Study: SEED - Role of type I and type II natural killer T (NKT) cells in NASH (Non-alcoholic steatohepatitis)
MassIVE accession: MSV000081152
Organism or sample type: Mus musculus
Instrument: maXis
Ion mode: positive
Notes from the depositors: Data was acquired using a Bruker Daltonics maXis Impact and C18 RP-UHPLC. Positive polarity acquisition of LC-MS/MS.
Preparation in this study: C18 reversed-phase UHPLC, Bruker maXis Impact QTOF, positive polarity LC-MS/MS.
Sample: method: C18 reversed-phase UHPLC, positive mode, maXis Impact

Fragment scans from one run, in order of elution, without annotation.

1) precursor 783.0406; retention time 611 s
[87.0451,100]; [117.0898,10]; [200.1198,11]; [203.1290,29]; [261.1675,11]; [319.2138,13]; [341.1883,12]; [399.2403,11]; [725.5080,10]; [779.5020,11]

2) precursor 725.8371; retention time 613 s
[87.0462,9]; [117.0908,10]; [157.1213,4]; [175.1296,4]; [186.1239,5]; [267.1825,4]; [313.1961,5]; [331.2115,4]; [351.2262,5]; [371.2461,3]; [380.2517,8]; [380.7490,6]; [389.2514,6]; [390.2545,4]; [409.2698,9]; [409.7706,3]; [438.2899,8]; [438.7906,5]; [447.2948,13]; [467.3094,10]; [467.8189,6]; [487.3273,3]; [496.3324,8]; [496.8274,5]; [497.3356,4]; [505.3366,7]; [525.3542,8]; [525.8534,4]; [563.3781,5]; [583.3983,3]; [621.4279,6]; [622.4224,3]; [679.4678,8]; [680.4552,5]; [725.8358,100]

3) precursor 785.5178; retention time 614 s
[87.0449,11]; [203.1254,5]; [261.1733,3]; [341.1971,4]; [417.2469,3]; [762.5112,4]; [782.1826,8]; [783.0489,3]; [783.1938,9]; [783.5604,3]; [785.5149,100]

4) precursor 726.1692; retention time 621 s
[87.0469,5]; [117.0897,16]; [157.1025,4]; [186.1244,5]; [233.1705,8]; [244.1660,10]; [273.1898,5]; [313.1950,5]; [351.2251,9]; [380.2517,9]; [380.7505,5]; [389.2570,10]; [409.2646,18]; [409.7725,12]; [437.2790,5]; [438.2891,18]; [438.7827,8]; [447.2933,18]; [467.3058,15]; [467.8129,9]; [496.3309,10]; [496.8418,7]; [505.3356,13]; [525.3531,13]; [525.8436,5]; [554.3652,6]; [563.3817,5]; [612.4100,5]; [621.4160,7]; [641.4347,6]; [679.4620,10]; [680.4719,5]; [726.1713,100]

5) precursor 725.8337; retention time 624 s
[81.0332,3]; [87.0456,2]; [117.0886,5]; [175.1330,8]; [186.1232,3]; [215.1486,3]; [244.1669,3]; [313.1934,5]; [331.2150,2]; [342.2187,2]; [351.2279,4]; [371.2401,4]; [380.2465,9]; [380.7483,3]; [381.2404,3]; [389.2483,7]; [409.2666,7]; [429.2799,3]; [438.2876,9]; [438.7867,3]; [447.2957,7]; [448.2992,3]; [467.3110,10]; [467.8094,6]; [496.3300,7]; [505.3356,8]; [525.3551,9]; [526.3585,3]; [554.8809,2]; [563.3762,5]; [564.3792,5]; [612.4097,3]; [621.4144,4]; [679.4620,9]; [680.4677,3]; [725.8338,100]

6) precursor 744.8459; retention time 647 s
[87.0453,12]; [157.1017,6]; [158.9642,6]; [175.1342,7]; [186.1238,8]; [226.9509,7]; [313.1943,5]; [342.2240,5]; [371.2360,4]; [380.2478,8]; [389.2460,9]; [409.2666,14]; [409.7740,5]; [438.2884,16]; [438.7942,9]; [447.2914,11]; [467.3023,10]; [467.8148,5]; [496.3287,11]; [496.8345,4]; [497.3370,5]; [505.3358,5]; [525.3516,10]; [525.8636,5]; [554.8777,5]; [563.3727,6]; [583.3879,8]; [612.4135,6]; [621.4167,5]; [679.4658,8]; [680.4648,8]; [728.8326,6]; [737.4963,9]; [738.5027,7]; [742.0035,6]; [744.8458,100]

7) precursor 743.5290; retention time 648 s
[87.0429,55]; [115.0752,30]; [117.0905,66]; [157.1041,98]; [175.1311,49]; [186.1236,75]; [215.1451,51]; [216.9216,30]; [233.1682,28]; [244.1666,37]; [322.1999,39]; [380.2462,66]; [389.2495,46]; [409.2681,98]; [429.2924,36]; [438.2871,83]; [438.7931,41]; [447.2957,100]; [467.3115,75]; [467.8157,55]; [496.3187,37]; [496.8387,28]; [505.3336,49]; [525.3513,46]; [554.3767,69]; [563.3801,42]; [583.3967,54]; [583.9034,31]; [612.4192,38]; [622.4336,34]; [641.4337,28]; [679.4642,81]; [737.5072,77]; [738.5031,44]; [741.5052,58]; [741.9962,32]

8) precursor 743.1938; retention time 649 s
[107.9666,31]; [108.0875,37]; [117.0904,57]; [157.1090,31]; [158.9634,55]; [175.1334,43]; [186.1234,74]; [215.1440,30]; [216.9224,28]; [233.1744,62]; [244.1681,27]; [313.1986,39]; [331.2130,36]; [351.2317,42]; [380.2518,56]; [389.2531,93]; [409.2682,50]; [409.7730,33]; [429.2846,27]; [438.2916,84]; [438.7965,62]; [447.2929,100]; [467.3122,97]; [467.8109,45]; [496.3388,98]; [496.8375,73]; [505.3316,73]; [506.3470,38]; [525.3609,58]; [525.8563,75]; [554.3673,48]; [563.3773,68]; [621.4192,94]; [679.4586,66]; [737.5036,70]; [738.4886,30]

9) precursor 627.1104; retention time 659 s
[158.9640,100]; [175.1294,32]; [216.9208,58]; [226.9493,88]; [355.0717,24]; [409.2754,30]; [438.2954,32]; [467.8092,44]; [505.3401,35]; [563.3804,48]; [621.4188,30]; [624.0312,26]; [624.4280,26]; [624.9440,44]; [625.4223,34]

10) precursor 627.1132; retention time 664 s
[90.9758,37]; [158.9637,68]; [216.9233,78]; [226.9521,100]; [273.1896,20]; [371.2392,24]; [380.7478,19]; [389.2521,43]; [409.2736,23]; [409.7676,26]; [438.2818,24]; [447.2891,75]; [503.3168,19]; [505.3327,26]; [525.3517,27]; [563.3774,52]; [621.4188,29]

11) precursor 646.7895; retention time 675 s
[87.0442,29]; [101.0970,26]; [107.9671,30]; [117.0901,51]; [158.9637,100]; [175.1331,34]; [226.9542,39]; [233.1719,28]; [242.9179,27]; [306.8943,28]; [313.1958,39]; [380.2469,31]; [389.2504,46]; [409.2784,48]; [438.2978,43]; [447.2932,42]; [496.3245,34]; [505.3354,39]; [563.3705,59]; [621.4153,50]; [622.4204,26]

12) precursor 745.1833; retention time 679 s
[87.0459,4]; [117.0936,8]; [158.9652,5]; [226.9529,6]; [227.9588,4]; [313.1998,4]; [380.2434,6]; [389.2512,5]; [438.2871,9]; [447.2878,5]; [467.3103,5]; [467.8126,5]; [496.3283,5]; [496.8238,6]; [505.3332,8]; [525.3553,6]; [554.3738,6]; [563.3792,8]; [621.4197,4]; [679.4555,6]; [680.4611,5]; [737.5062,7]; [745.1815,100]

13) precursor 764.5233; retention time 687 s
[87.0449,6]; [90.9770,4]; [99.0816,3]; [117.0901,5]; [158.9659,5]; [186.1218,3]; [216.9211,4]; [218.9207,4]; [226.9521,23]; [331.2047,3]; [342.2203,3]; [351.2200,6]; [371.2378,3]; [380.2473,4]; [409.2661,4]; [409.7692,3]; [438.2864,6]; [438.7896,4]; [439.2892,3]; [447.2932,8]; [467.3127,9]; [467.8090,4]; [468.3127,3]; [496.3322,7]; [496.8262,4]; [505.3371,5]; [525.3495,6]; [525.8556,3]; [554.3735,4]; [611.4039,4]; [621.4162,3]; [679.4561,5]; [680.4578,3]; [737.4925,5]; [762.5117,5]; [764.5290,100]

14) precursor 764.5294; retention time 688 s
[87.0454,5]; [90.9773,3]; [117.0900,6]; [158.9632,8]; [175.1322,4]; [186.1237,4]; [215.1412,3]; [216.9201,4]; [226.9522,18]; [233.1742,4]; [331.2080,3]; [371.2435,3]; [380.2480,5]; [389.2483,3]; [409.2657,9]; [409.7699,6]; [438.2880,8]; [438.7902,3]; [447.2937,7]; [467.3092,8]; [468.3103,4]; [496.3375,7]; [496.8326,3]; [505.3285,3]; [525.3536,7]; [554.3745,5]; [554.8803,3]; [563.3809,4]; [583.3920,4]; [612.4167,4]; [621.4187,4]; [679.4720,3]; [737.4990,4]; [745.1874,3]; [763.0286,3]; [764.5291,100]

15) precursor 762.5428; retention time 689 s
[87.0475,17]; [117.0907,35]; [157.1227,15]; [175.1330,20]; [216.9232,24]; [218.9221,25]; [226.9520,100]; [294.9405,15]; [389.2530,24]; [409.2681,36]; [409.7636,15]; [420.8818,15]; [438.2906,25]; [467.3113,34]; [467.8137,13]; [496.3309,19]; [497.3381,25]; [505.3376,13]; [524.1818,13]; [525.3567,19]; [525.8611,18]; [554.3733,13]; [612.4134,13]; [612.9142,16]; [679.4586,23]; [680.4711,21]; [737.5049,25]

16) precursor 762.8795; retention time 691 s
[117.0901,28]; [157.1236,13]; [158.9642,16]; [175.1341,16]; [186.1241,30]; [216.9204,22]; [218.9228,16]; [226.9512,100]; [233.1626,11]; [351.2277,16]; [352.7983,17]; [389.2492,21]; [409.2679,17]; [409.7681,11]; [420.8806,14]; [429.2791,17]; [438.7899,12]; [447.2928,16]; [467.3140,23]; [496.3303,33]; [496.8379,14]; [505.3356,16]; [506.3535,13]; [525.3523,14]; [583.3872,12]; [612.9094,11]; [621.4138,21]; [679.4540,18]; [738.5077,19]

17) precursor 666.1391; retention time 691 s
[87.0443,17]; [90.9769,21]; [129.9878,6]; [158.9637,68]; [175.1316,6]; [203.1317,7]; [226.9511,100]; [294.9414,7]; [313.1952,8]; [331.2100,6]; [362.9260,6]; [389.2443,6]; [409.2713,9]; [438.2845,8]; [447.2968,11]; [496.3319,6]; [496.8332,6]; [525.3434,6]; [621.4254,9]; [663.4317,10]; [664.4274,7]

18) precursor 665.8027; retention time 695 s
[87.0448,8]; [90.9772,18]; [115.0748,5]; [117.0927,5]; [157.1217,5]; [158.9634,40]; [186.1236,7]; [226.9508,100]; [233.1742,7]; [294.9380,5]; [380.2501,14]; [380.7458,5]; [389.2503,14]; [400.2615,5]; [409.7696,5]; [438.2896,11]; [447.2883,20]; [467.3165,10]; [487.3334,5]; [495.2821,6]; [496.3260,9]; [496.8351,7]; [505.3349,10]; [525.3561,9]; [554.3738,8]; [563.3727,6]; [564.3726,6]; [612.4153,7]; [621.4155,8]; [622.4218,6]; [663.3788,5]; [663.4332,9]

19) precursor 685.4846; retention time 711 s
[87.0449,82]; [158.9609,81]; [186.1218,31]; [203.1315,31]; [226.9522,100]; [243.9427,43]; [331.2135,40]; [389.2488,61]; [409.7688,30]; [438.2886,35]; [467.8020,29]; [496.3272,34]; [563.3821,27]; [667.4489,37]; [679.4623,69]; [683.4521,39]

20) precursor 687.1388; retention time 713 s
[87.0470,4]; [90.9772,3]; [115.0775,2]; [117.0924,2]; [158.9673,4]; [162.9976,3]; [226.9512,7]; [233.1744,2]; [243.9373,2]; [313.1947,2]; [351.7258,2]; [380.2529,2]; [380.7444,2]; [389.2518,2]; [409.2612,3]; [409.7700,3]; [438.7888,2]; [447.2957,3]; [448.2944,2]; [467.3066,8]; [496.3313,2]; [505.3305,4]; [525.3494,2]; [554.3697,2]; [563.3814,4]; [583.3928,2]; [621.4213,5]; [641.4368,2]; [667.4626,2]; [679.4601,2]; [680.4613,3]; [684.9493,2]; [685.4379,3]; [687.1376,100]
